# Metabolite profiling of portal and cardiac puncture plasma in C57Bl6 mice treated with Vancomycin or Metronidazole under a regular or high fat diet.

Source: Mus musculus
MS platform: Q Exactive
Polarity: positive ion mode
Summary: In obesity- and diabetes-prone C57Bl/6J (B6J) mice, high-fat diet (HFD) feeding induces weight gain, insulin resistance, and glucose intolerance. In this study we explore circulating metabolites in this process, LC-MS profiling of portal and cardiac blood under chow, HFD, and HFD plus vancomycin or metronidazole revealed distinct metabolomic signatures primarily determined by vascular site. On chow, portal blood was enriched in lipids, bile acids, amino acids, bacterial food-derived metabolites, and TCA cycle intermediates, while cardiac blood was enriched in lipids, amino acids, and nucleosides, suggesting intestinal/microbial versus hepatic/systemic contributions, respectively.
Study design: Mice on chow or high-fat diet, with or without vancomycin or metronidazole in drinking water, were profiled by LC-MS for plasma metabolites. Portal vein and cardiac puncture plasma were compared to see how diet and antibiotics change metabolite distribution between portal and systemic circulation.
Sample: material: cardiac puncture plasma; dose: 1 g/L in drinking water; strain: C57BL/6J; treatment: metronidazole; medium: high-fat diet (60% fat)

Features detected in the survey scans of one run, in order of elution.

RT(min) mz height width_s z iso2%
9.81 527.658 4.4e5 8 3 -
9.85 102.127 2.5e6 13 - -
9.87 189.178 1.4e6 4 - -
9.87 100.075 2.0e5 91 - -
9.87 128.070 1.8e5 17 1 -
9.87 182.984 1.2e6 1 - -
9.87 171.148 9.2e5 50 - -
9.87 141.958 5.6e5 1 - -
9.87 186.980 3.1e5 1 - -
9.87 159.968 2.4e5 1 - -
9.90 143.996 3.9e5 88 - -
9.91 542.333 2.9e5 10 3 -
9.91 513.317 2.0e5 11 3 -
9.92 227.112 5.2e5 4 1 -
9.94 241.153 1.0e6 9 1 -
10.02 75.099 4.6e5 8 - -
10.03 126.054 1.8e5 30 1 -
10.04 171.148 6.3e5 15 - -
10.04 557.007 2.0e5 10 3 -
10.07 124.086 2.1e5 5 - -
10.08 84.959 2.4e5 12 - -
10.09 192.073 2.5e5 9 1 -
10.10 118.085 3.6e5 2 - -
10.10 124.086 2.1e5 2 1 -
10.12 161.127 4.1e5 5 1 -
10.16 75.099 4.1e5 1 - -
10.17 357.210 3.1e5 6 1 -
10.23 231.169 1.7e5 5 - -
10.24 128.070 1.7e5 2 - -
10.26 163.132 6.9e5 13 - -
10.27 118.085 3.5e5 4 - -
10.28 84.959 2.1e5 10 - -
10.29 173.077 3.9e5 42 - -
10.29 177.122 2.2e5 6 - -
10.33 113.107 2.5e5 2 - -
10.34 102.127 2.3e6 18 - -
10.36 230.156 9.9e5 6 1 -
10.36 113.107 6.1e5 1 - -
10.38 175.143 2.8e6 5 1 -
10.38 128.070 1.7e5 8 - -
10.39 171.148 5.8e5 11 - -
10.39 158.026 1.0e6 135 - -
10.40 113.107 8.5e5 4 1 -
10.41 75.099 4.1e5 1 - -
10.42 75.100 3.6e5 1 - -
10.49 102.127 2.2e6 3 - -
10.50 81.017 2.0e5 158 - -
10.52 84.959 2.3e5 53 - -
10.55 171.148 5.7e5 3 - -
10.57 118.064 2.0e5 35 - -
10.58 104.106 3.4e5 2 - -
10.61 280.090 2.2e6 4 1 1
10.61 104.106 3.4e5 3 1 -
10.62 128.070 1.8e5 15 - -
10.62 241.128 2.7e6 4 1 1
10.63 121.068 4.2e5 5 - -
10.65 171.148 6.0e5 11 - -
10.66 176.127 2.1e5 5 1 -
10.68 260.195 3.1e5 5 - -
10.75 118.085 5.0e5 14 - -
10.75 75.099 4.1e5 4 - -
10.80 102.127 2.2e6 5 - -
10.83 75.099 3.7e5 1 - -
10.89 128.070 1.7e5 2 - -
10.93 246.179 1.6e6 4 1 1
10.94 123.593 4.8e5 4 - -
10.96 100.075 2.0e5 16 - -
10.98 205.153 4.1e5 5 1 -
10.99 128.070 1.7e5 5 - -
11.01 171.148 5.8e5 12 - -
11.07 75.100 3.5e5 1 - -
11.08 75.099 4.3e5 4 - -
11.10 242.640 1.0e6 6 2 -
11.14 75.099 3.8e5 3 - -
11.17 171.148 6.0e5 12 - -
11.20 129.101 4.8e5 2 - -
11.24 129.101 1.4e6 3 - -
11.26 129.101 1.6e6 3 1 -
11.31 102.127 2.3e6 28 - -
11.31 184.072 1.2e6 14 - -
11.31 128.070 1.8e5 17 - -
11.32 75.099 4.2e5 3 - -
11.33 171.148 5.9e5 15 - -
11.33 118.064 1.9e5 45 - -
11.33 214.646 1.9e5 5 - -
11.35 130.086 2.7e5 7 1 -
11.37 84.959 1.8e5 42 - -
11.40 163.132 7.1e5 69 - -
11.48 75.099 3.9e5 2 - -
11.51 357.247 5.2e5 6 1 -
11.52 179.629 2.6e5 5 2 -
11.54 179.127 1.4e6 5 1 -
11.55 75.099 3.9e5 3 - -
11.55 118.085 1.7e5 38 - -
11.59 75.099 4.0e5 5 - -
11.61 128.070 1.7e5 5 - -
11.62 146.164 2.7e6 134 - -
11.63 102.127 2.2e6 14 - -
11.64 147.168 2.1e5 120 - -
11.65 75.099 3.7e5 1 - -
